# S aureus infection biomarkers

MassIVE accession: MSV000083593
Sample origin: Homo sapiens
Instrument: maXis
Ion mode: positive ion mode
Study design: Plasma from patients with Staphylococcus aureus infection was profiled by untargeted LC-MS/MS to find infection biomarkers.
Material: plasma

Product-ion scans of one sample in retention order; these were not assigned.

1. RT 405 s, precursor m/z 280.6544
|m/z|I(rel) (%)|
|:-:|:-:|
|104.1068|55|
|112.9897|11|
|125.0006|23|
|136.9318|14|
|149.0128|13|
|154.9415|21|
|162.9488|15|
|167.0242|14|
|172.9513|24|
|184.0725|100|
|190.9630|53|
|198.9680|27|
|216.9786|50|
|228.9803|11|

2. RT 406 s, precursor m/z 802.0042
|m/z|I(rel) (%)|
|:-:|:-:|
|87.0970|4|
|104.1057|21|
|184.0421|9|
|184.0720|100|
|195.0415|10|
|244.1236|4|
|443.2422|8|
|445.2582|4|
|485.2604|16|
|487.2554|7|
|502.3272|9|
|504.3376|21|
|505.2686|4|
|544.3340|25|

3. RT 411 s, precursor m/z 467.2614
|m/z|I(rel) (%)|
|:-:|:-:|
|109.1061|3|
|184.0707|5|
|217.0763|3|
|291.8909|4|
|292.3103|6|
|310.2979|4|
|311.3119|4|
|393.1866|12|
|465.2344|5|
|465.2987|5|
|467.2600|100|

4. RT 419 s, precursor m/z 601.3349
|m/z|I(rel) (%)|
|:-:|:-:|
|104.1028|7|
|147.1076|6|
|155.0128|18|
|184.0731|45|
|185.0794|6|
|267.2632|7|
|313.1512|13|
|314.1566|4|
|341.3063|100|
|342.3062|18|
|343.3058|6|
|598.3804|5|

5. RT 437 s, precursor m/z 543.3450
|m/z|I(rel) (%)|
|:-:|:-:|
|104.1063|51|
|146.9807|20|
|184.0720|25|
|216.9829|5|
|299.0616|15|
|341.3066|27|
|443.2534|5|
|487.2777|100|
|488.2846|6|
|507.3574|4|

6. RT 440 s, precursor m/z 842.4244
|m/z|I(rel) (%)|
|:-:|:-:|
|89.0651|6|
|147.0462|10|
|177.0892|6|
|177.1124|10|
|184.0739|45|
|185.0747|6|
|191.0752|7|
|281.0529|14|
|299.0121|7|
|299.0606|100|
|300.0587|15|
|301.0641|12|
|597.4814|7|
|780.5564|6|

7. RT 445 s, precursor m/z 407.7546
|m/z|I(rel) (%)|
|:-:|:-:|
|86.0966|5|
|116.9847|5|
|125.0000|13|
|155.0028|7|
|163.0140|20|
|174.9827|7|
|184.0730|100|
|185.0753|8|
|189.0020|5|
|201.0002|5|
|262.2516|8|
|264.2707|32|
|334.1698|8|
|335.1649|7|

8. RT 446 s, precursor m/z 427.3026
|m/z|I(rel) (%)|
|:-:|:-:|
|124.9964|10|
|163.0108|5|
|184.0698|14|
|185.0097|5|
|216.9787|11|
|239.0661|5|
|264.2602|5|
|313.2013|5|
|337.2045|10|
|427.3012|100|

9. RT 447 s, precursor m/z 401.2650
|m/z|I(rel) (%)|
|:-:|:-:|
|98.9842|10|
|115.9670|16|
|124.9981|10|
|163.0157|18|
|184.0732|35|
|185.0793|11|
|204.9742|9|
|216.9740|7|
|250.2630|8|
|311.2877|14|
|319.1970|23|
|337.2042|100|
|338.2083|14|
|399.3003|9|

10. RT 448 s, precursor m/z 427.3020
|m/z|I(rel) (%)|
|:-:|:-:|
|77.0390|5|
|85.0283|9|
|100.9866|5|
|105.1071|5|
|108.0826|5|
|125.0000|5|
|145.1053|7|
|162.9434|5|
|163.0142|8|
|181.0234|9|
|184.0727|13|
|216.9779|7|
|337.1996|13|
|427.3003|100|

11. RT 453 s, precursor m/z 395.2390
|m/z|I(rel) (%)|
|:-:|:-:|
|125.0004|12|
|167.0006|5|
|184.0740|27|
|262.2473|7|
|263.2571|8|
|264.2653|17|
|285.1704|7|
|303.1836|29|
|317.1716|5|
|335.1879|8|
|337.2157|5|
|339.1834|5|
|393.2192|14|
|395.2409|100|

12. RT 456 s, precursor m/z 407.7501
|m/z|I(rel) (%)|
|:-:|:-:|
|124.9972|14|
|157.0130|5|
|163.0135|16|
|171.0322|7|
|174.9913|6|
|183.0295|5|
|184.0725|100|
|185.0782|9|
|189.0023|9|
|190.9921|4|
|262.2531|13|
|264.2666|27|
|334.1620|8|
|335.1739|8|

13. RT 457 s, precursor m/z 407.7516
|m/z|I(rel) (%)|
|:-:|:-:|
|109.0981|8|
|124.9978|16|
|140.9828|9|
|163.0159|38|
|176.9835|8|
|184.0730|100|
|185.0125|11|
|185.0765|10|
|189.0035|13|
|191.0018|17|
|203.0218|10|
|262.2554|8|
|264.2687|25|
|334.1717|12|

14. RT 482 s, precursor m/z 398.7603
|m/z|I(rel) (%)|
|:-:|:-:|
|115.9621|12|
|124.9996|16|
|163.0176|10|
|165.0063|8|
|184.0734|100|
|197.0793|9|
|216.9813|8|
|264.2661|22|
|319.1957|8|
|320.1957|11|
|331.2162|12|
|337.2036|65|
|338.2059|10|
|355.2125|7|

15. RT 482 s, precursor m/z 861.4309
|m/z|I(rel) (%)|
|:-:|:-:|
|133.0844|2|
|143.1104|2|
|147.0483|6|
|184.0742|31|
|185.0778|2|
|191.0727|3|
|225.0404|2|
|268.0014|5|
|283.9965|7|
|478.3230|2|
|575.5115|5|
|576.4955|3|
|603.5239|2|
|861.4296|100|

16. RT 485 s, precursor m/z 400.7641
|m/z|I(rel) (%)|
|:-:|:-:|
|124.9997|6|
|163.0175|6|
|184.0726|100|
|185.0769|8|
|222.0441|4|
|255.9998|9|
|258.0014|5|
|262.2469|7|
|264.2664|14|
|278.1047|5|
|319.1975|6|
|331.2168|5|
|337.2026|31|
|338.2032|5|

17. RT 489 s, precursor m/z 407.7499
|m/z|I(rel) (%)|
|:-:|:-:|
|86.0976|12|
|125.0001|31|
|163.0125|16|
|181.0238|9|
|183.0295|6|
|184.0730|100|
|185.0106|12|
|185.0777|8|
|189.0048|15|
|191.0014|13|
|205.0176|6|
|262.2505|9|
|264.2696|30|
|334.1713|8|

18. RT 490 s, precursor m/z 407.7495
|m/z|I(rel) (%)|
|:-:|:-:|
|124.9998|27|
|140.9857|6|
|163.0171|26|
|169.0311|6|
|170.9952|11|
|174.9885|7|
|184.0722|100|
|185.0749|9|
|189.0072|14|
|190.9999|10|
|262.2527|14|
|264.2681|25|
|265.2679|7|
|334.1680|14|

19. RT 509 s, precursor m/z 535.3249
|m/z|I(rel) (%)|
|:-:|:-:|
|86.0983|2|
|104.1070|4|
|184.0745|9|
|208.0712|2|
|251.0425|2|
|258.0005|2|
|277.2115|2|
|279.1533|5|
|281.0985|2|
|282.2750|4|
|307.1219|2|
|339.2533|2|
|479.2567|11|
|535.3190|100|

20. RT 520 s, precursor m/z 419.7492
|m/z|I(rel) (%)|
|:-:|:-:|
|86.0988|25|
|124.9993|32|
|142.9979|12|
|153.9898|15|
|163.0153|57|
|164.9931|12|
|166.9966|12|
|174.9982|13|
|179.0148|12|
|181.0230|18|
|183.0423|11|
|184.0719|100|
|189.0053|28|
|223.0269|21|

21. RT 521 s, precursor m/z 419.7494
|m/z|I(rel) (%)|
|:-:|:-:|
|124.9996|20|
|140.9848|13|
|157.0141|13|
|163.0150|71|
|167.0043|13|
|169.0132|13|
|171.0090|12|
|181.0227|17|
|184.0731|100|
|185.0103|18|
|189.0022|22|
|191.0058|11|
|227.0449|10|
|229.0353|15|

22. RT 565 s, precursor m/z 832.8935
|m/z|I(rel) (%)|
|:-:|:-:|
|133.0865|4|
|146.9790|8|
|147.0471|8|
|184.0722|100|
|185.0752|8|
|283.9956|5|
|647.5012|11|
|648.5076|7|
|771.4932|6|
|830.5756|6|
|832.8914|8|

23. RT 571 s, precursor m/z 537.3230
|m/z|I(rel) (%)|
|:-:|:-:|
|253.0411|100|
|254.0495|9|
|282.2772|53|
|283.2769|5|
|284.2912|5|
|299.3020|5|
|309.1043|89|
|310.1054|17|
|311.2931|6|
|327.1133|8|
|365.1668|91|
|366.1723|15|
|421.2247|15|
|499.2765|9|

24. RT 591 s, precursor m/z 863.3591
|m/z|I(rel) (%)|
|:-:|:-:|
|133.0819|7|
|146.9780|8|
|147.0437|15|
|177.1109|9|
|184.0739|15|
|189.0962|5|
|191.0689|9|
|235.0959|5|
|240.0949|6|
|282.2758|7|
|284.9940|6|
|299.0505|5|
|806.5612|8|
|863.3519|100|

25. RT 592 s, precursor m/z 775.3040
|m/z|I(rel) (%)|
|:-:|:-:|
|107.0874|4|
|146.9798|7|
|147.0367|5|
|152.0852|5|
|173.0985|5|
|184.0723|100|
|185.0718|4|
|189.0947|4|
|299.0675|4|
|355.0731|5|
|385.2720|33|
|386.2757|8|
|392.3011|4|
|775.3045|85|

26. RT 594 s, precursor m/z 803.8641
|m/z|I(rel) (%)|
|:-:|:-:|
|86.0970|6|
|146.9801|20|
|147.0476|10|
|184.0728|100|
|185.0789|7|
|225.0420|5|
|599.5043|7|
|621.4874|20|
|622.4904|6|
|623.4835|6|
|745.4735|11|
|747.4995|5|
|803.8634|12|

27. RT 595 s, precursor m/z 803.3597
|m/z|I(rel) (%)|
|:-:|:-:|
|146.9580|7|
|146.9823|50|
|147.0451|16|
|184.0741|100|
|189.0977|7|
|195.0483|7|
|601.5096|7|
|621.4875|25|
|622.4911|14|
|623.5046|17|
|745.4816|19|
|746.4789|9|
|747.4833|14|
|803.3662|14|

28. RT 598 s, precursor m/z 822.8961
|m/z|I(rel) (%)|
|:-:|:-:|
|89.0619|7|
|119.0200|6|
|133.0816|8|
|146.9788|7|
|147.0473|31|
|177.1106|7|
|184.0721|100|
|185.0767|8|
|191.0720|10|
|225.0504|6|
|239.0981|6|
|267.1651|6|
|299.0503|6|
|820.5861|6|

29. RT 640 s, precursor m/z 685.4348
|m/z|I(rel) (%)|
|:-:|:-:|
|241.1227|1|
|685.4365|100|

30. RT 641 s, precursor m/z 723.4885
|m/z|I(rel) (%)|
|:-:|:-:|
|439.2028|11|
|495.2633|55|
|496.2684|19|
|551.3260|60|
|552.3340|22|
|607.3906|37|
|608.3920|12|
|663.4543|19|
|664.4554|11|
|685.4343|100|
|686.4382|20|

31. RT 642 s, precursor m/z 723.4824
|m/z|I(rel) (%)|
|:-:|:-:|
|439.2023|12|
|495.2628|48|
|496.2728|14|
|551.3293|51|
|552.3292|24|
|607.3881|25|
|608.3889|9|
|609.3958|6|
|663.4471|20|
|664.4602|8|
|685.4330|100|
|686.4398|18|
